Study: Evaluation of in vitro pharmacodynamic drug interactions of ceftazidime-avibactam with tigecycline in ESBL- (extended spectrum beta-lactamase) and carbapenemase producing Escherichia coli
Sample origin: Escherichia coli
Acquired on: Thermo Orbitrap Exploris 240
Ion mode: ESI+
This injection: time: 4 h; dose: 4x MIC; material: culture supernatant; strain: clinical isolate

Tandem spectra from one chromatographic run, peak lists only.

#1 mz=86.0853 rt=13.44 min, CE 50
M/Z	Relative intensity
41.0385	28
69.0698	100

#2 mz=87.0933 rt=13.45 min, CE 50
M/Z	Relative intensity
41.0385	13
42.0419	22
70.0731	100

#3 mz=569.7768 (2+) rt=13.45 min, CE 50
M/Z	Relative intensity
129.1025	83
228.4293	100
258.9240	59
372.2280	67
388.7612	51

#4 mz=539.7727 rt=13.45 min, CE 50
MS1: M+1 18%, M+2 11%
M/Z	Relative intensity
70.0649	100
86.0601	39
400.9163	14
512.5215	19

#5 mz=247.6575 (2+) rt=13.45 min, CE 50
M/Z	Relative intensity
70.0651	100
84.0807	39
86.0966	10
110.0714	44
115.6521	7
129.1019	15
156.0770	24
227.2276	8
228.3998	21
228.4321	30
280.0127	8

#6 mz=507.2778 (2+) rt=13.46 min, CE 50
M/Z	Relative intensity
112.0862	11
115.0870	20
143.0818	32
143.1182	74
159.0769	10
167.6628	10
170.3025	10
171.0770	19
197.1038	12
228.4048	65
228.4354	27
335.1743	11
388.2300	12
413.7150	66
422.2252	19
507.2757	100
656.3509	11
713.3693	25
801.4150	12
826.4146	38
843.4379	14
849.1501	9

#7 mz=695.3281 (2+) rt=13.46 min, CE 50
M/Z	Relative intensity
153.1152	14
171.0769	27
228.4016	62
228.4340	58
237.1345	12
284.7511	14
391.9384	15
518.9312	14
571.0880	15
582.2933	18
695.3278	100
950.4760	15

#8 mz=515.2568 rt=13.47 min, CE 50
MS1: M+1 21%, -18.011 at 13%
M/Z	Relative intensity
70.0650	100
127.0873	16
215.0738	8
360.0814	10
515.2603	21

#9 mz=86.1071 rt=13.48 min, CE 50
M/Z	Relative intensity
41.0385	30
69.0698	100

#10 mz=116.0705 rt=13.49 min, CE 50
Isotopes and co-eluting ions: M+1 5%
M/Z	Relative intensity
70.0651	100
116.0705	20

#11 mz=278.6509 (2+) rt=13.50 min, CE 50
M/Z	Relative intensity
61.7012	10
70.0652	48
86.0963	11
97.7784	10
112.0868	18
114.6382	9
115.0869	9
120.0809	15
125.0711	19
153.0663	34
175.1174	14
195.0765	28
228.4124	100
303.1768	14
354.1877	11

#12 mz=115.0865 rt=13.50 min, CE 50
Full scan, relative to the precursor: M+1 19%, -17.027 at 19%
M/Z	Relative intensity
63.6368	3
70.0651	100
97.0762	5
115.0870	11

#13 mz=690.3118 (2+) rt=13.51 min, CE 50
M/Z	Relative intensity
187.1067	15
216.9900	8
228.4175	100
339.8071	9
454.2301	12
527.7245	10
574.0814	7
926.4038	15

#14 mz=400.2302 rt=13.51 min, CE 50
M/Z	Relative intensity
70.0651	100
84.0807	24
139.0868	33
400.2324	36

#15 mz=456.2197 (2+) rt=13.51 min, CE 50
M/Z	Relative intensity
178.8177	8
182.5679	7
227.2020	7
228.4120	100
252.3953	6
362.9106	7
857.8790	9

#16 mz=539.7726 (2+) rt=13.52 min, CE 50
M/Z	Relative intensity
114.5361	9
228.4170	100

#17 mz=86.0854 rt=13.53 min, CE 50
M/Z	Relative intensity
41.0385	29
44.0494	20
69.0698	100

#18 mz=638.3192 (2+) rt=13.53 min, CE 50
M/Z	Relative intensity
228.4021	100
228.4346	80
240.7161	13
340.4139	13
764.0385	14
781.6850	18
1074.0708	15
1090.5166	20
1158.5999	16

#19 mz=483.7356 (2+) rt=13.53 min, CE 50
M/Z	Relative intensity
125.6036	11
187.1081	13
216.1137	10
228.4231	100
242.2690	12
281.0482	10
293.8364	10
441.8920	11
513.2410	23

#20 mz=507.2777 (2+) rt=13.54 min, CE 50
M/Z	Relative intensity
137.7446	42
143.1175	99
157.6701	36
168.6649	35
228.4021	65
228.4320	84
267.7187	38
451.3441	39
507.2776	100
527.5520	42
676.3677	49
730.3823	55
826.4258	99

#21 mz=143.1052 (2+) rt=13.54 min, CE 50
M/Z	Relative intensity
51.1789	6
54.6060	6
55.0543	23
61.2885	6
61.7684	6
65.0604	12
66.4777	5
67.0544	9
70.0650	49
78.5658	31
83.7522	6
84.0806	9
86.0965	8
86.6365	6
92.5631	50
106.5604	35
112.0871	27
130.0963	6
134.5927	32
155.0811	12
167.0801	9
226.1302	10
228.3965	32
228.4283	100

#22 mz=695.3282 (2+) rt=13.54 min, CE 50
M/Z	Relative intensity
228.4092	100
251.9000	28
447.5677	24
582.3030	45
612.7177	23
695.3259	76
713.3676	25
773.7237	27

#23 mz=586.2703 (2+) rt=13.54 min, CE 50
M/Z	Relative intensity
127.0856	10
128.2459	9
181.4394	9
187.1077	9
228.4077	100
228.4396	19
550.9526	10
1022.0007	10

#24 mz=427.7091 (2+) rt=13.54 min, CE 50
M/Z	Relative intensity
93.5560	42
113.3767	43
129.1028	54
129.7146	46
154.5300	54
155.0451	64
166.6695	43
228.4034	75
228.4274	60
234.1347	50
244.1663	52
411.2128	53
483.1957	100
554.2369	50
611.2516	82
828.7381	43

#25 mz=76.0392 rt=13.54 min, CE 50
M/Z	Relative intensity
58.0652	73
76.0391	100

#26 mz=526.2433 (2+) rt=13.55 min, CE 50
M/Z	Relative intensity
110.0708	21
125.0678	17
152.5854	18
189.0868	29
228.4136	100
228.4542	19
766.3444	38
994.4684	20

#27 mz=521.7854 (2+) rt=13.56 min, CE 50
M/Z	Relative intensity
109.5729	12
120.9893	13
129.1025	33
228.4006	97
228.4332	100
457.7618	13
630.9937	15
804.0991	13

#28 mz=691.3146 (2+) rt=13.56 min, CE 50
M/Z	Relative intensity
187.1076	23
210.9002	17
228.3583	20
228.4180	100
228.4799	14
438.7214	13
1115.9399	15

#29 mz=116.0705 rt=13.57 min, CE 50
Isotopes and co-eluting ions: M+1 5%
M/Z	Relative intensity
70.0650	100
116.0705	20

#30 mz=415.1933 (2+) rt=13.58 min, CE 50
M/Z	Relative intensity
89.1896	22
129.1015	19
155.0816	21
165.4636	22
217.1600	21
219.9222	27
228.3743	23
228.4186	100
613.8635	23
643.2866	24

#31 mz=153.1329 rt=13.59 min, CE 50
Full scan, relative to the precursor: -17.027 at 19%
M/Z	Relative intensity
69.0346	6
89.0976	100
136.1066	8

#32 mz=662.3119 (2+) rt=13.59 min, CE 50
M/Z	Relative intensity
187.1081	46
225.9581	21
228.3990	48
228.4301	100
287.0985	23
341.4548	21
357.1782	20
505.2585	30
550.1456	23
590.2878	23
725.4252	23
998.8538	25
1227.9882	24

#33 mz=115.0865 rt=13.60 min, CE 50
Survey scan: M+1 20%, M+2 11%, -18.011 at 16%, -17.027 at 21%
M/Z	Relative intensity
70.0651	100
115.0870	9

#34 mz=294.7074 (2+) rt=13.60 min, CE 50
M/Z	Relative intensity
63.3907	15
72.0806	100
84.0807	86
86.0964	50
94.8073	14
129.1022	61
153.6272	14
185.1656	15
228.4313	30
263.0770	14
387.9174	13

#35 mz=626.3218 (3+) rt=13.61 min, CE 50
M/Z	Relative intensity
223.7810	10
228.4107	100
229.1997	7
239.5917	8
287.4617	7
305.9076	7
328.5946	8
454.3822	8
576.4843	7

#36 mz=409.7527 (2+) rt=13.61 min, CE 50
M/Z	Relative intensity
86.0962	25
101.0710	18
109.2272	20
129.1024	71
140.0712	25
203.1026	48
228.4281	100
231.0968	24
419.2441	19
631.1305	22
687.7345	22

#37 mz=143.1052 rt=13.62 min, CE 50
M/Z	Relative intensity
55.0544	36
65.0603	32
70.0652	100
84.0808	26
86.0963	30
112.0872	32

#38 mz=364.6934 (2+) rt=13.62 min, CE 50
M/Z	Relative intensity
84.0806	8
86.0601	15
90.3701	5
96.0809	7
101.0398	6
142.1544	6
228.4117	100
297.1680	6
314.0989	5
325.2423	6
334.0921	5
364.6946	11

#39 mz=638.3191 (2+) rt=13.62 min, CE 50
M/Z	Relative intensity
143.0828	12
175.2015	11
193.7775	13
228.4102	100
281.3282	14
309.6606	12
1090.5116	21

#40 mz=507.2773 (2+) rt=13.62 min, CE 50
M/Z	Relative intensity
107.0369	10
123.2842	10
228.3960	28
228.4277	100
283.7267	11
451.3817	12
510.0525	11
674.7729	13
869.8849	12
